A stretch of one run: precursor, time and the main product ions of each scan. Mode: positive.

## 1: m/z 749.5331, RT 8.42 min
strong (>30%): 749.5345
medium (5-30%): 200.2118 250.1921 297.0795 378.3295 383.3150 473.2010 575.5020 576.5061 658.2545

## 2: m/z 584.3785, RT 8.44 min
strong (>30%): 584.3822
medium (5-30%): 133.0869 177.1105 581.3721 581.9020 582.4032
weak (<5%): 265.1715 313.3138 573.3890 573.8874

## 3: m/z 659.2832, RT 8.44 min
strong (>30%): 659.2876
medium (5-30%): 233.0820 295.1931 413.3472 418.4633 625.3823 628.4073 628.9105 629.4148 656.5289

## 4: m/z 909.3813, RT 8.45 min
strong (>30%): 457.2118
medium (5-30%): 352.1722 375.1561 376.1704 393.2089 418.1812 456.2068 458.2144 663.2806 909.3853

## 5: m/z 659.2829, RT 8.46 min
strong (>30%): 659.2861
medium (5-30%): 113.0437 233.1733 313.2066 518.3476 562.2485 628.4064 628.9052 629.4185 638.3078

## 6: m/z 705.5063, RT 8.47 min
strong (>30%): 705.5104
medium (5-30%): 249.1234 297.0970 301.2115 563.8585 571.3528 660.2797 661.2910 662.3041 702.5771

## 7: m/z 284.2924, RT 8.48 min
strong (>30%): 284.2932
medium (5-30%): 104.9888 137.1335 149.1360 167.1370 175.0647 186.0554 219.2124 247.2450 266.9486

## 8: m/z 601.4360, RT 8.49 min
strong (>30%): 483.2756 592.9265 595.3980 595.9061 596.4030 601.4417
medium (5-30%): 144.0778 221.1413 366.2809 480.8040

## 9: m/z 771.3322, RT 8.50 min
strong (>30%): 397.1634
medium (5-30%): 175.1488 301.1678 398.1682 415.2542 455.2849 606.3607 635.4988 767.5099 769.4955

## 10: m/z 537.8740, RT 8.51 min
strong (>30%): 133.0851 221.1396 276.1520 417.2380 529.3646 537.8782
medium (5-30%): 144.0749 243.1526 529.8654 535.3235

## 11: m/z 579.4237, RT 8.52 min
strong (>30%): 177.1124 221.1378 327.2300 388.2863 461.7594 570.9144 571.4110 573.3901 573.8882 579.4299

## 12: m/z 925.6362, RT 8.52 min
strong (>30%): 922.0103 923.0098 925.6416
medium (5-30%): 288.1897 427.1736 553.2560 661.2516 897.7526 922.6957 924.0183

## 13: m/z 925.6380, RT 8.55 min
strong (>30%): 922.0066 923.0109 925.6440
medium (5-30%): 553.2663 554.2596 555.2690 677.9739 921.6837 923.3672 924.0276

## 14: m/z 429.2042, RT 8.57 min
strong (>30%): 309.1391 323.1592 426.4700 427.3367 427.4689 429.2067
medium (5-30%): 310.1366 321.1231 336.1500 427.2411

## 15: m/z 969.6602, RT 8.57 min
strong (>30%): 969.6664
medium (5-30%): 357.3250 386.1875 554.3642 563.8582 581.2496 659.2817 965.7100 967.6935 968.1514

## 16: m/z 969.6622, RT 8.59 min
strong (>30%): 969.6682
medium (5-30%): 133.0886 263.1458 273.1116 553.2686 684.4375 684.7030 740.4173 965.6460 965.7145

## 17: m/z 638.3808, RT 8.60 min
strong (>30%): 638.3843
weak (<5%): 177.1121 337.0255 381.2556 406.1909 407.2007 510.2324 511.2316 581.2397 636.3704

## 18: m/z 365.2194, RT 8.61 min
strong (>30%): 251.0807 365.2207
medium (5-30%): 223.0901 235.0879 238.0709 252.0882 253.0940 265.0977 305.2435 363.1665

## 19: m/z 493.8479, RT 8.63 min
strong (>30%): 133.0866 210.1158 234.1129 254.1367 373.2052 421.2560 482.8594 485.3343 492.3029 493.8464

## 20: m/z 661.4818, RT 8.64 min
strong (>30%): 661.4847
medium (5-30%): 198.1396 227.1243 240.1086 257.2468 301.2096 393.2340 595.2289 658.3666 659.4345

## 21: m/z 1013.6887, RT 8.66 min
strong (>30%): 1013.6962
medium (5-30%): 187.1034 381.3078 575.1111 653.5007 709.3754 761.3420 812.4946 1008.7853 1009.7441

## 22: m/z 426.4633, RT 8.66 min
strong (>30%): 309.1368 321.1237 414.1820 426.4660
medium (5-30%): 244.2620 310.1334 319.1203 323.1475 331.2129 413.1803

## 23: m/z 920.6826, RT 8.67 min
strong (>30%): 789.9920 920.6815
medium (5-30%): 225.1317 409.3138 429.2034 438.7989 455.3612 490.8422 565.9667 677.9692

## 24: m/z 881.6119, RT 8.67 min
strong (>30%): 881.6141
medium (5-30%): 553.2571 877.4389 877.6619 878.6674
weak (<5%): 173.0772 217.0701 443.1653 600.3469 615.9201

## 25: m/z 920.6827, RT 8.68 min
strong (>30%): 134.0912 271.1915 344.1202 409.7867 545.9502 615.4017 677.9656 789.9864 824.5742 920.6818

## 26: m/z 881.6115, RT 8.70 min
strong (>30%): 881.6158
medium (5-30%): 208.0491 236.1603 301.2081 315.2369 321.2158 345.2026 553.2595 877.4457 877.6497

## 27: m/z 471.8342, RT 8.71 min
strong (>30%): 166.0875 177.1127 212.0837 246.0999 283.1703 351.1946 351.6997 463.3328 463.8303 464.3288

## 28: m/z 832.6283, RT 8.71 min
strong (>30%): 321.2108 322.2089 339.2272 340.2268 357.2288 510.3893 577.4431 578.4528 705.8562 832.6334

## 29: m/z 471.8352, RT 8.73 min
strong (>30%): 133.0833 210.0729 219.0888 224.0781 254.1419 340.2081 351.2028 463.3246 463.8239 470.2591

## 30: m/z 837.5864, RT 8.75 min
strong (>30%): 837.5881
medium (5-30%): 321.2121 322.2154 325.2094 339.2227 553.2572 577.4559 674.3507 833.6387
weak (<5%): 578.4503

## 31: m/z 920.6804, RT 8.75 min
strong (>30%): 920.6832
medium (5-30%): 111.1205 133.0841 256.1407 565.9771 678.0003 789.9824 834.9939 859.6776 867.1786

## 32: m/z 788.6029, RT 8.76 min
strong (>30%): 100.1311 250.1767 408.3093 691.4917 788.6035
medium (5-30%): 227.1274 248.1728 249.0763 333.2273 405.2096

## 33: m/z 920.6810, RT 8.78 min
strong (>30%): 789.9908 920.6912
medium (5-30%): 177.1108 383.2141 471.3057 517.6292 539.2668 678.9960 850.5198 916.7625

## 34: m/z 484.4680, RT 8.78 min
strong (>30%): 484.4716
medium (5-30%): 222.1148 241.2155 248.1227 270.2804 302.1182 315.1626 333.3935 384.1962 482.2671

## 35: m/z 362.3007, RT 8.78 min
strong (>30%): 251.0819 252.0889
medium (5-30%): 223.0848 235.0864 238.0733 253.0937 265.0944 350.1911 360.1528 360.3200

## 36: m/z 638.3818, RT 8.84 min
strong (>30%): 638.3858
weak (<5%): 393.1811 406.1899 420.2053 490.2859 504.2919 510.2268 511.2322 565.3342 636.3666

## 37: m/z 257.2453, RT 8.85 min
strong (>30%): 175.0618 186.0509 239.1527
medium (5-30%): 171.9980 172.1024 187.0925 188.0688 226.1449 235.0119 255.1542

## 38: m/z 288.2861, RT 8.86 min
strong (>30%): 286.1790 288.2871
medium (5-30%): 175.0623 186.0584 188.0735 257.1096 264.1116 268.2735 286.3046 286.7761

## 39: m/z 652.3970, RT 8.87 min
strong (>30%): 652.4019
medium (5-30%): 107.0950 240.1271 258.1635 332.3162 334.2013 524.3777 619.4308 649.4355 650.3358

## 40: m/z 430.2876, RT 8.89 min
strong (>30%): 430.2882
medium (5-30%): 123.0989 166.0846 226.9546 307.6697 354.1876 366.2753 427.3321 427.4717 428.4713

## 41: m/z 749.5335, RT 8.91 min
strong (>30%): 749.5374
medium (5-30%): 415.1914 441.3073 709.3767 710.3829 711.3829 745.5870 746.5807
weak (<5%): 327.2275 359.3325

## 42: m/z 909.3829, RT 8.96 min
strong (>30%): 909.3859
medium (5-30%): 480.1979 559.2419 571.2299 625.4460 635.2690 650.2896 664.2860 804.3635 805.3421

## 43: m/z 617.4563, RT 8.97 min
strong (>30%): 617.4600
medium (5-30%): 144.0787 188.1036 207.1117 309.1830 339.1922 456.2535 606.3975 614.4199 615.4557

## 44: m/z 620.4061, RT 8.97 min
strong (>30%): 617.4584 620.4097
medium (5-30%): 232.1232 339.2801 358.2737 495.6590 587.4020 617.3558 617.9357 618.4547

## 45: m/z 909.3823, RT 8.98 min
strong (>30%): 909.3880
medium (5-30%): 376.1679 499.4844 571.2247 635.2702 649.2748 650.2942 663.2689 789.3172 907.3512

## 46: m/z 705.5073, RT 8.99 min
strong (>30%): 705.5107
medium (5-30%): 178.1024 195.0903 246.1018 250.2142 304.2834 599.4304 646.3434 693.2887 703.5040

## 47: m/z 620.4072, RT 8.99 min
strong (>30%): 617.4590 618.4605 620.4122
medium (5-30%): 251.1341 309.1233 313.1065 336.2522 430.2261 609.4200 617.9327

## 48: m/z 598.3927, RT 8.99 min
strong (>30%): 595.3869 595.9258 596.3051 598.3990
medium (5-30%): 313.3142 327.2238 380.2843 582.2330 595.8552 596.4193

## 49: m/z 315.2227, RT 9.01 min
strong (>30%): 315.2245
medium (5-30%): 104.0510 151.0999 186.0569 252.1187 313.2082
weak (<5%): 146.0652 210.0453 246.9673 272.2721

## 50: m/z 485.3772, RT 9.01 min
strong (>30%): 485.3779
medium (5-30%): 193.1248 195.0874 239.1383 241.0157 241.2179 246.1006 318.2464 336.7594 443.3115

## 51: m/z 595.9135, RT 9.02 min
strong (>30%): 177.1165 310.1945 331.7105 431.1261 461.2675 526.2881 579.2231 583.2798 587.9164 595.9177

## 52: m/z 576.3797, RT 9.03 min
strong (>30%): 573.4313 574.4277 576.3820
medium (5-30%): 565.3886 565.8895 566.3952 566.8951 569.3065 573.9060 574.2797

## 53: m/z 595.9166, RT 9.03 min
strong (>30%): 221.1311 298.6763 380.2825 424.8079 471.2506 587.4097 587.9119 593.4410 594.4026 595.9157

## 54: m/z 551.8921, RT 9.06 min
strong (>30%): 60.0344 342.1923 352.2842 380.2787 521.3792 540.9009 543.3737 543.8788 544.3697 548.8779

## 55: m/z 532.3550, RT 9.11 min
strong (>30%): 529.4064 530.4041 532.3555
medium (5-30%): 133.0869 254.1423 439.2701 481.2665 521.3671 521.8616 529.8729

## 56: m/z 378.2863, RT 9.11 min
strong (>30%): 130.9989 251.0831 252.0877 341.3004 359.3126 378.2886
medium (5-30%): 223.0475 295.2102 309.1609 375.2440

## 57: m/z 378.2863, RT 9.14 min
strong (>30%): 267.2741 308.1537 341.3058 378.2901
medium (5-30%): 151.1024 251.0787 307.2371 309.1658 322.1608 341.2341

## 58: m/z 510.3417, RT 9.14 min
strong (>30%): 510.3448
medium (5-30%): 248.1194 358.2772 373.2102 465.2463 481.2566 507.2159 507.3189 507.8613 508.5555

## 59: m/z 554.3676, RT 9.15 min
strong (>30%): 554.3699
medium (5-30%): 133.0846 166.0880 254.1400 417.2331 543.3851 543.8800 551.3545 551.8915 552.4019

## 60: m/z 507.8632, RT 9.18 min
strong (>30%): 133.0853 166.0924 254.1366 276.1484 373.2133 380.7913 449.8121 499.3539 499.8550
medium (5-30%): 505.1544

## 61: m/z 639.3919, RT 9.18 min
strong (>30%): 639.3977
medium (5-30%): 283.2660 407.1969 463.2456 562.3522 568.0331 584.3620 636.4033 637.3311 637.4239

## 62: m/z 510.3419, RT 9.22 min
strong (>30%): 510.3441
medium (5-30%): 499.3509 499.8510 500.3581 507.3287 507.8659 508.3654
weak (<5%): 166.0895 254.1409 508.3210

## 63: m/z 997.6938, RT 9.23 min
strong (>30%): 997.6914
medium (5-30%): 111.1205 433.2690 438.9406 471.1801 485.1984 639.7943 771.0514 992.7540 993.4594

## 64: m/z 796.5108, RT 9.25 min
strong (>30%): 794.0339 796.5146
medium (5-30%): 97.1021 133.0862 221.1342 310.0300 324.1405 437.2748 438.9156 794.5361

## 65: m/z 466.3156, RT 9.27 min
strong (>30%): 466.3167
medium (5-30%): 463.1928 463.2927 463.7775 464.2699 464.3074
weak (<5%): 92.9923 222.1445 329.6937 431.3829

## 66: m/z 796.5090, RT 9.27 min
strong (>30%): 794.5371 796.5117
medium (5-30%): 133.0909 144.0692 185.1139 232.1264 246.1085 336.7599 793.5118 794.0347

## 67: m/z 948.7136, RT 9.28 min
strong (>30%): 177.1157 197.2250 219.1035 226.9506 421.1870 434.1686 478.8866 664.3134 665.5601 948.7203

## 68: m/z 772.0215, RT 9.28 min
strong (>30%): 144.0764 195.0021 769.5580 772.0192
medium (5-30%): 133.0871 166.0925 177.1119 226.9496 678.4857 770.0485

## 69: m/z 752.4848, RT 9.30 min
strong (>30%): 709.3809 750.0084 752.4865
medium (5-30%): 297.3097 710.3760 711.3760 712.3760 749.9575 750.0526 750.5179

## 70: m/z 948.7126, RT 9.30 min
strong (>30%): 948.7203
medium (5-30%): 226.9476 354.2217 438.9326 441.1991 456.2749 465.0291 486.8614 515.1246 943.9811

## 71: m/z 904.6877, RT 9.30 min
strong (>30%): 389.1731 904.6926
medium (5-30%): 133.0935 177.1400 200.9504 257.2502 288.9178 560.8766 798.5247 853.6506

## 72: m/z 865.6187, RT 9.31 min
strong (>30%): 865.6215
medium (5-30%): 147.0795 181.0890 385.2266 421.2483 465.2565 553.2476 642.4247 861.6547 863.5463

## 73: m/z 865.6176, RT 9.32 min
strong (>30%): 865.6207
medium (5-30%): 319.2096 382.2957 416.9146 493.9289 675.4368 816.3624 861.6476 861.7061 862.6815

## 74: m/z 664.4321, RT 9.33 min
strong (>30%): 661.9650 664.4323
medium (5-30%): 221.1404 258.2054 273.1283 353.2526 510.3514 518.3224 598.3947 662.4655

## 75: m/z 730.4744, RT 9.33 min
strong (>30%): 727.4530 730.4727
medium (5-30%): 177.1128 184.0724 341.3463 371.2177 501.3440 640.1526 727.9961 728.4897

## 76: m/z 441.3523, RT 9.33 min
strong (>30%): 441.3553
medium (5-30%): 77.0243 156.0686 197.9747 207.1433 242.9785 251.1439 290.9222 341.2513 359.8951

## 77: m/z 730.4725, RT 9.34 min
strong (>30%): 730.4761
medium (5-30%): 589.4860 727.4530 728.0015 728.4988
weak (<5%): 133.0865 385.2293 604.8652 664.4296 719.9998

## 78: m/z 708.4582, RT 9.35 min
strong (>30%): 705.9823 708.4635
medium (5-30%): 133.0864 177.1110 210.1149 223.0054 419.2701 424.2962 657.3677 706.4816

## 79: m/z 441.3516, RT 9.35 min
strong (>30%): 441.3550
medium (5-30%): 114.0955 129.0569 153.0976 153.1256 166.0925 210.1120 307.1713 381.8523 397.2534

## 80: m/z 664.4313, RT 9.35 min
strong (>30%): 664.4344
medium (5-30%): 301.1647 309.2042 368.3196 385.2448 495.2829 505.1931 510.8527 661.9544 662.4530

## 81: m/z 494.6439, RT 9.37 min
strong (>30%): 133.0852 177.1138 210.1175 255.2313 351.2100 362.2316 461.3979 487.3225 487.9904 492.9681

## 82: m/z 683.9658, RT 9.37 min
strong (>30%): 675.9580 680.4318 681.4280 681.4998 683.9658
medium (5-30%): 144.0749 215.1515 329.2383 333.1803 421.2347

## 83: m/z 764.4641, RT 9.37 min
strong (>30%): 730.4752 730.9724 731.4775
medium (5-30%): 102.9561 184.0748 195.0048 213.1483 708.4625 731.9721 761.4884

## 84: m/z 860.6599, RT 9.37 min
strong (>30%): 860.6610
medium (5-30%): 107.0869 270.9754 315.2299 483.2638 648.4553 708.4490 708.4861 708.9572 841.0942

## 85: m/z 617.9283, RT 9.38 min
strong (>30%): 243.1150 469.3470 615.3785 615.9619 617.9287
medium (5-30%): 329.2442 353.2176 389.1928 424.3208 514.6642

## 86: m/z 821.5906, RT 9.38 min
strong (>30%): 821.5952
medium (5-30%): 221.1611 455.2753 818.5333
weak (<5%): 324.1949 427.1453 503.1425 708.9787 811.5203 816.6181

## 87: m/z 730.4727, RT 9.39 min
strong (>30%): 730.4770
medium (5-30%): 727.9965 728.5002
weak (<5%): 144.0765 166.0885 177.1124 221.1345 664.4420 719.9852 727.4680

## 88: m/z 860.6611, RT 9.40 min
strong (>30%): 860.6627
medium (5-30%): 117.0924 161.1173 177.1125 184.0813 282.1389 708.4586 708.9889 709.4738 858.5353

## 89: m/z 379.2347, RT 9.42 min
strong (>30%): 251.0813 379.2383
medium (5-30%): 218.0592 223.0842 252.0855 308.1480 309.1560 321.1609
weak (<5%): 119.1097 263.0942

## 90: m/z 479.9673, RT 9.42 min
strong (>30%): 479.9700
medium (5-30%): 232.1345 358.2700 412.0051 441.2885 462.2058 477.3248 477.9661 478.0074 478.3092

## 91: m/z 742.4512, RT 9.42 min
strong (>30%): 708.4603 708.9656 709.4645
medium (5-30%): 244.1698 381.2952 385.2360 709.1191 709.9647 710.4639 710.9622

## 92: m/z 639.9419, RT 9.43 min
strong (>30%): 638.3825 639.9471
medium (5-30%): 133.0850 177.1166 221.1393 488.3304 505.7700 632.4323 637.3463 637.4783

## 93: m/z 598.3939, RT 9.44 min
strong (>30%): 598.3967
medium (5-30%): 587.4051 587.9050 595.3799 595.9189 596.4207
weak (<5%): 133.0868 358.2737 461.2737 595.2946

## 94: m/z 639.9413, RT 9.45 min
strong (>30%): 637.4647 639.9436
medium (5-30%): 133.0845 177.1142 283.2560 377.2229 488.3301 631.4241 631.9300 637.9641

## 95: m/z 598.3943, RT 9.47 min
strong (>30%): 598.3958
medium (5-30%): 587.4009 595.3674 595.9197 596.3765 596.4187
weak (<5%): 199.1268 221.1364 276.1626 587.9134

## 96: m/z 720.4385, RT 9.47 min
strong (>30%): 686.4498 686.9504 687.4519
medium (5-30%): 329.2404 550.4857 621.4048 685.9948 686.5581 687.9553 717.9437

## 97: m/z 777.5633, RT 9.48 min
strong (>30%): 777.5696
weak (<5%): 209.1899 211.0328 217.0994 489.3183 620.4047 687.0427 708.4510 773.6108 774.6215

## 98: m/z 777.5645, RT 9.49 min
strong (>30%): 777.5679
medium (5-30%): 455.1914 620.4136 620.9055 773.6071
weak (<5%): 185.0840 318.1649 553.2546 621.4051 751.2576

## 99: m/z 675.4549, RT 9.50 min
strong (>30%): 642.4252 642.9250 643.4275 672.4162 672.9229 673.4288 673.9197 675.4534
medium (5-30%): 254.1385 642.5302

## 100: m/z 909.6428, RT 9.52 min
strong (>30%): 909.6465
medium (5-30%): 457.2155 905.6924 907.5842
weak (<5%): 181.1559 376.1526 413.7557 458.2552 890.7325 906.7209

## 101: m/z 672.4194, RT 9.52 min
strong (>30%): 642.4238 642.9227 672.4197
medium (5-30%): 195.1488 210.1119 329.2442 388.2670 643.4245 669.9448 670.4427

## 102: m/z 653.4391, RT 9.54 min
strong (>30%): 620.4086 620.9092 650.4098
medium (5-30%): 598.8984 621.4115 650.9135 651.2371 651.4100 651.9153 653.4304

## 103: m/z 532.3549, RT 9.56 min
strong (>30%): 532.3576
medium (5-30%): 395.2231 521.3617 529.8786 530.3835
weak (<5%): 292.2301 358.2729 395.7224 521.8676 522.3659

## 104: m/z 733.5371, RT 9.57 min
strong (>30%): 733.5414
medium (5-30%): 576.8824 729.5888
weak (<5%): 184.0820 378.2642 425.1735 549.2794 593.1196 612.9019 649.6057

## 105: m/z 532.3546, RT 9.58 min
strong (>30%): 532.3586
medium (5-30%): 521.8680 530.3778
weak (<5%): 177.1125 199.1249 221.1394 358.2746 521.3631 525.2878 529.8754

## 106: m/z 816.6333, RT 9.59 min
strong (>30%): 799.6190 816.6420
medium (5-30%): 113.1327 133.0845 155.1800 488.9008 576.3818 598.4037 598.8951 640.8828

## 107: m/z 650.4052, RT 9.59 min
strong (>30%): 620.4103 620.9132
medium (5-30%): 217.1025 341.2280 607.4929 621.4099 628.8944 639.4152 648.4204 650.4111

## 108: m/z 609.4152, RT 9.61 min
strong (>30%): 576.3845 576.8822 577.3843 606.3795
medium (5-30%): 254.1409 329.2409 336.2538 483.2756 606.8851 607.3842

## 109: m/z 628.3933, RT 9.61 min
strong (>30%): 598.3990 628.3964
medium (5-30%): 133.1025 590.3855 598.8959 617.4083 625.3833 625.9197 626.4086 626.4886

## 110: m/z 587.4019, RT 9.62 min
strong (>30%): 554.3727 554.8729 584.3666
medium (5-30%): 166.0868 175.0964 254.1412 276.1598 585.2979 585.3749 585.8866

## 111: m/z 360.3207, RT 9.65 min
strong (>30%): 360.3229
medium (5-30%): 117.0710 158.9629 175.1308 204.0794 261.1297 268.2706 321.1538 350.7780 358.2251

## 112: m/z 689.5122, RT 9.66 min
strong (>30%): 689.5172
medium (5-30%): 432.2170 433.2259 687.3138
weak (<5%): 198.1149 431.2122 532.8600 678.3168 679.3316 685.5612

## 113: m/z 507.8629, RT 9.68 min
strong (>30%): 210.1163 373.2117 499.3516 499.8574 500.3562 507.8702
medium (5-30%): 133.0847 155.0967 188.1024 373.7121

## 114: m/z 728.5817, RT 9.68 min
strong (>30%): 576.3842 576.8819 728.5844
medium (5-30%): 251.0872 551.4598 577.3902 584.8697 587.3683 614.6080 711.5609

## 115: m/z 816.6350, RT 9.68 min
strong (>30%): 816.6385
medium (5-30%): 113.1327 145.0094 217.1085 276.2413 455.2770 510.8619 598.8859 598.9249 607.0598

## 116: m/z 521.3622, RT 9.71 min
strong (>30%): 314.2594 360.3295 421.2323 488.3454 518.3176 518.8391 519.3228 519.3589 519.4219 521.3604

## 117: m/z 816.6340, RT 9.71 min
strong (>30%): 816.6371
medium (5-30%): 97.1003 117.0451 131.0651 133.0865 221.1287 406.7961 455.3110 511.3387 769.2141

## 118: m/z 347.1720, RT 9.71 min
strong (>30%): 347.1768
medium (5-30%): 183.0892 198.1123 231.0887 235.1129 245.0889 339.1690 340.1570 341.2294 345.1546

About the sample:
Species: Pseudomonas
Instrument: maXis
Preparation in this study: Bacterial cultures extracted with ethyl acetate or methanol; LC-MS on a maXis qTOF.
Sample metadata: extract: ethyl acetate
Data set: Pseudomonas Isolates HumanLung CF
MassIVE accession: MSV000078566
